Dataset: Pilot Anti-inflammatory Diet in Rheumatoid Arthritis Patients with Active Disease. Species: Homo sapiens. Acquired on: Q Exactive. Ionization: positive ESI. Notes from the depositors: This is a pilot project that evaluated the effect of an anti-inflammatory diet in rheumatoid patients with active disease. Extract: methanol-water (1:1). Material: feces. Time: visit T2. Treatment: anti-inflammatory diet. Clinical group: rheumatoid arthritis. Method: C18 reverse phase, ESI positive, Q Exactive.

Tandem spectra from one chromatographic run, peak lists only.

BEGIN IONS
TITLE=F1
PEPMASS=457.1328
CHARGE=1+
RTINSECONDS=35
70.0660 13
84.0815 10
110.0720 7
123.1054 4
128.0795 5
129.1026 7
132.0292 5
270.9694 5
273.0704 5
321.0483 6
457.1318 100
END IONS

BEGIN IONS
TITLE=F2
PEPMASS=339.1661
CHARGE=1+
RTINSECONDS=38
70.0662 17
72.0816 11
84.0453 17
84.0817 28
86.0972 26
129.1033 25
155.0431 13
160.0763 17
177.1038 14
226.0802 100
237.9950 11
253.7340 11
321.1457 17
END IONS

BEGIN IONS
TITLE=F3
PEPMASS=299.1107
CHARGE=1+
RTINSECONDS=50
70.0659 7
72.0818 4
84.0813 10
86.0973 6
92.0102 4
150.8120 5
299.1104 100
END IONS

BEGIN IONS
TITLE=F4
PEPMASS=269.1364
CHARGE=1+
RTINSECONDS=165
55.0550 5
70.0659 10
81.0707 4
83.0861 6
84.0813 7
86.0973 9
110.0718 5
127.0957 4
135.0807 6
151.1115 4
209.1155 6
233.1534 4
251.0582 5
269.1361 100
END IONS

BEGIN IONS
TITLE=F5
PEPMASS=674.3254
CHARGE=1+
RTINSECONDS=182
70.0659 5
86.0971 7
120.0811 3
204.0635 26
317.3000 2
336.1414 12
361.1737 100
514.4575 2
END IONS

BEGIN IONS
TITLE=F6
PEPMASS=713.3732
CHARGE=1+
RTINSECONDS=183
72.0815 2
86.0971 3
178.0837 9
194.1159 4
204.0633 24
205.0718 6
361.1737 100
375.1895 47
END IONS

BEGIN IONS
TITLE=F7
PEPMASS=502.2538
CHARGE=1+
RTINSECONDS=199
83.0863 3
86.0971 5
126.0919 4
148.0760 5
180.1024 6
194.0814 15
209.1048 75
210.1097 17
273.1601 5
301.1550 6
333.1811 100
345.1445 39
377.1701 5
502.2568 4
END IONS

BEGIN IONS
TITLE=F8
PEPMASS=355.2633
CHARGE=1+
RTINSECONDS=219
81.0706 11
83.0861 14
93.0705 11
95.0863 12
105.0704 12
107.0862 16
119.0858 9
126.0917 11
133.1012 12
145.1012 16
147.1174 10
213.1643 14
337.2513 11
355.2643 100
END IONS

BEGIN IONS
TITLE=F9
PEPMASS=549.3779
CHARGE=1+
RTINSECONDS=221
52.0047 5
55.0550 8
61.9278 5
70.9852 5
83.0862 10
114.9711 5
126.0921 11
180.1018 14
217.0671 6
299.1729 8
332.6506 6
371.3142 7
549.3816 100
END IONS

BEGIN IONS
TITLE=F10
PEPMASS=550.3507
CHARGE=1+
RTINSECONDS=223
83.0864 3
126.0917 2
227.1542 3
286.1630 2
299.1757 37
300.1822 100
301.1869 83
302.1943 3
424.2583 5
425.2650 14
426.2714 11
550.3462 32
END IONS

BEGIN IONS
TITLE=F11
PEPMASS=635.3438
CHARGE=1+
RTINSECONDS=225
55.0551 3
83.0857 3
126.0914 3
148.0737 17
180.1024 4
202.0838 43
204.0630 12
206.0786 20
310.0994 4
327.1691 17
331.1630 100
345.1809 4
623.4138 3
635.3398 5
END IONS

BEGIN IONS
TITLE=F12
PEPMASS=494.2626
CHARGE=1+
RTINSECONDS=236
141.0667 2
148.0735 23
180.1020 6
184.0747 3
202.0841 100
315.1682 12
327.1680 42
END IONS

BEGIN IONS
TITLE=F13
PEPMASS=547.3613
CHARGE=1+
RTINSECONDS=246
58.9257 3
83.0862 8
84.9568 4
94.9445 5
126.0914 7
180.1028 12
255.1497 6
298.1671 9
422.2468 9
437.0397 5
529.3519 11
547.3654 100
END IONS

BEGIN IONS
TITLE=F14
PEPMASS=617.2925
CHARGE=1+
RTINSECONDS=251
148.0758 100
166.0865 43
180.1018 4
190.0838 2
202.0843 8
273.1597 7
283.1435 4
291.1706 6
301.1551 20
310.0686 4
313.1526 3
315.1685 5
END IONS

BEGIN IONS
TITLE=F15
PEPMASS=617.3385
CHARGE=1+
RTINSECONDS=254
148.0757 100
166.0864 42
180.1024 14
190.0846 9
202.0842 75
283.1450 10
291.1722 6
301.1534 24
313.1522 70
315.1682 56
325.1516 13
327.1684 14
350.0199 6
617.3326 10
END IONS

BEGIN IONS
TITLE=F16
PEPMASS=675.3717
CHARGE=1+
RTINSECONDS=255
83.0864 7
126.0921 10
148.0737 20
180.1022 11
190.0846 7
202.0842 31
240.1011 8
258.1105 51
315.1693 22
383.1947 100
388.0385 7
492.2433 8
516.0938 7
617.3328 9
END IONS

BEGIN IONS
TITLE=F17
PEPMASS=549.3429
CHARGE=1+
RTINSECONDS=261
124.0761 2
126.0917 3
132.0809 2
134.0967 22
180.1022 100
257.1652 35
305.1864 3
END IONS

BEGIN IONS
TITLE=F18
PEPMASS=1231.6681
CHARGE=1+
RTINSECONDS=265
185.0103 3
224.0598 10
242.0690 6
331.1349 15
349.1437 100
367.1552 30
385.1425 11
388.9241 3
456.2164 10
479.9390 4
510.2294 14
512.5421 3
650.2321 3
930.1542 4
END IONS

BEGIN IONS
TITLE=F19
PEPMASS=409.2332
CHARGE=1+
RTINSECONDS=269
81.0706 48
95.0861 81
97.0267 46
99.0811 49
109.1017 77
114.0919 56
121.1016 51
132.0659 57
135.1171 82
149.0963 49
173.1325 72
189.1278 53
265.1418 95
321.1674 100
END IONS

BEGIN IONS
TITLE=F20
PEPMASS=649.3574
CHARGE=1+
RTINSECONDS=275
60.9776 5
148.0732 35
190.0838 28
202.0842 100
226.2459 5
281.1620 6
281.7698 5
313.1531 30
315.1679 72
325.1527 10
327.1688 26
412.8462 6
492.2442 13
617.3345 34
END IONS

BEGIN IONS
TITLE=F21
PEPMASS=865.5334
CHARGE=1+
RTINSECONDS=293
80.9486 100
82.9458 4
177.1646 3
357.2798 2
437.2645 22
473.1383 2
473.2415 49
473.3232 11
END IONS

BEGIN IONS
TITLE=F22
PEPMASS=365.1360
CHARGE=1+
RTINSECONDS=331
78.0975 5
95.0865 5
135.9449 5
211.1488 8
223.9386 6
277.2310 7
283.2420 12
357.1950 5
365.1364 100
END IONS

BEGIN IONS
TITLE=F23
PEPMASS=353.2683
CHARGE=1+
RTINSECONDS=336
71.0863 19
81.0707 18
95.0862 17
99.0811 24
105.0703 10
109.0653 15
109.1017 10
119.0860 16
165.1277 52
209.1906 15
289.2527 24
317.2481 74
335.2583 100
353.2658 69
END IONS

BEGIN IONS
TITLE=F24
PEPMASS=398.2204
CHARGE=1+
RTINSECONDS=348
174.9905 42
181.0524 16
185.0115 52
189.0059 100
199.0269 30
203.0226 36
213.0422 17
215.0575 47
271.0844 58
289.0949 16
299.1157 49
339.1851 44
373.1881 28
375.1853 22
END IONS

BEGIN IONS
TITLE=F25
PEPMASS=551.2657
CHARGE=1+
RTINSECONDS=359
211.1250 2
407.2222 2
408.2305 2
421.2424 2
423.2553 6
436.2255 4
450.2376 3
451.2491 10
463.2103 2
495.2775 12
508.2489 3
523.2707 26
536.2388 6
551.2656 100
END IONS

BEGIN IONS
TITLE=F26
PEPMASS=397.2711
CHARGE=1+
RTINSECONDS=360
93.0704 10
121.1011 8
126.0912 8
146.9036 7
147.0136 7
272.1286 10
356.1775 11
397.2718 100
END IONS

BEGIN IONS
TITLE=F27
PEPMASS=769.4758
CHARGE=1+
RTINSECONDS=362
181.0522 9
185.0107 7
199.0253 7
203.0223 14
217.0373 7
227.0222 13
241.0370 18
245.0328 11
255.0526 6
283.0851 6
297.1036 7
367.2114 9
393.2032 6
395.2095 100
END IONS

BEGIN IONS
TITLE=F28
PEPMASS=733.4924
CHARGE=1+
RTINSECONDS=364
181.0523 11
195.0681 9
199.0262 7
203.0217 22
223.0992 8
227.0209 10
229.0375 9
233.0832 8
241.0371 20
245.0326 14
255.0535 15
297.0994 11
367.2149 8
395.2098 100
END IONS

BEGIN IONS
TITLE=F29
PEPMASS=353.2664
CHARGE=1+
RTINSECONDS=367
91.9236 3
131.0006 5
132.9795 5
157.0165 4
169.0158 4
187.0269 4
193.0170 4
207.0683 4
211.0267 3
230.1401 6
275.0945 4
311.1155 12
351.1392 3
353.2664 100
END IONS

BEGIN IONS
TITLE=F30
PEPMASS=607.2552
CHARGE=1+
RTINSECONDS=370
154.9285 6
159.0027 5
311.8545 7
519.2363 14
547.2297 19
579.2505 8
607.2571 100
END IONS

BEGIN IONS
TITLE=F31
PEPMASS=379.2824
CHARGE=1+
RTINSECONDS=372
64.9267 4
95.0860 7
98.9758 7
109.1016 6
269.8724 7
277.1840 6
300.0912 5
343.4076 6
347.2578 15
351.2897 7
361.2751 6
379.2817 100
END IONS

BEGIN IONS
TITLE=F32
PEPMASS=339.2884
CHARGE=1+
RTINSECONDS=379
67.0550 51
69.0706 42
81.0706 83
83.0862 40
85.0291 21
93.0705 24
95.0861 100
97.1017 28
109.1016 64
113.0601 52
121.1016 49
123.1172 23
135.1171 31
339.2878 58
END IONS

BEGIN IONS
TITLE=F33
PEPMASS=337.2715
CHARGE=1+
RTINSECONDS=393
131.0004 3
170.9951 5
174.9903 10
181.0524 3
185.0108 8
189.0059 24
199.0268 5
203.0213 9
211.0264 3
213.0422 3
225.0422 3
267.0892 19
269.1047 13
337.2716 100
END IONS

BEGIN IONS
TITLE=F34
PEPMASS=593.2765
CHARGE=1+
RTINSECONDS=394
265.9124 4
295.3223 4
489.2639 14
533.2534 15
593.2775 100
END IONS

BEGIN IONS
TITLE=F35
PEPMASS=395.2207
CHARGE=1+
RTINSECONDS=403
116.9724 33
116.9849 22
131.0005 23
145.0161 21
158.9953 31
173.0109 55
174.9903 65
177.0058 33
185.0113 17
189.0058 70
203.0212 21
313.1676 49
331.1779 100
349.1886 51
END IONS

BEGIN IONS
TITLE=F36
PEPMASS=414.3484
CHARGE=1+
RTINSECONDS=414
69.0707 7
83.0863 4
95.0864 4
109.1011 3
150.0678 28
151.0756 100
152.0816 8
164.0838 4
165.0909 5
177.0917 3
191.1070 34
205.1233 4
206.1252 3
414.3495 87
END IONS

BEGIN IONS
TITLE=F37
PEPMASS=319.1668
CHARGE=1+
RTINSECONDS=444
89.0642 7
141.9767 6
310.0812 14
319.1666 100
END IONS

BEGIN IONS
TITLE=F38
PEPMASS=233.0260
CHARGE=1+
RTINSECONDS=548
56.0506 5
58.9929 5
83.0608 8
87.9777 56
104.0089 100
105.0041 15
147.0142 28
150.0664 22
151.0704 7
END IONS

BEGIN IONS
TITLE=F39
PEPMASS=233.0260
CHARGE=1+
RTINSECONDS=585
50.0725 4
83.0609 9
84.8682 6
87.9776 53
90.0975 4
98.0617 5
104.0088 100
105.0040 6
147.0142 28
150.0665 17
151.0703 6
END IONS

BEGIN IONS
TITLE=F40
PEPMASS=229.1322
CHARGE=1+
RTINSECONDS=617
63.0892 5
66.0431 4
106.0404 5
130.9031 4
147.0667 16
147.0791 15
169.9692 4
187.0985 34
188.1060 100
205.7823 5
END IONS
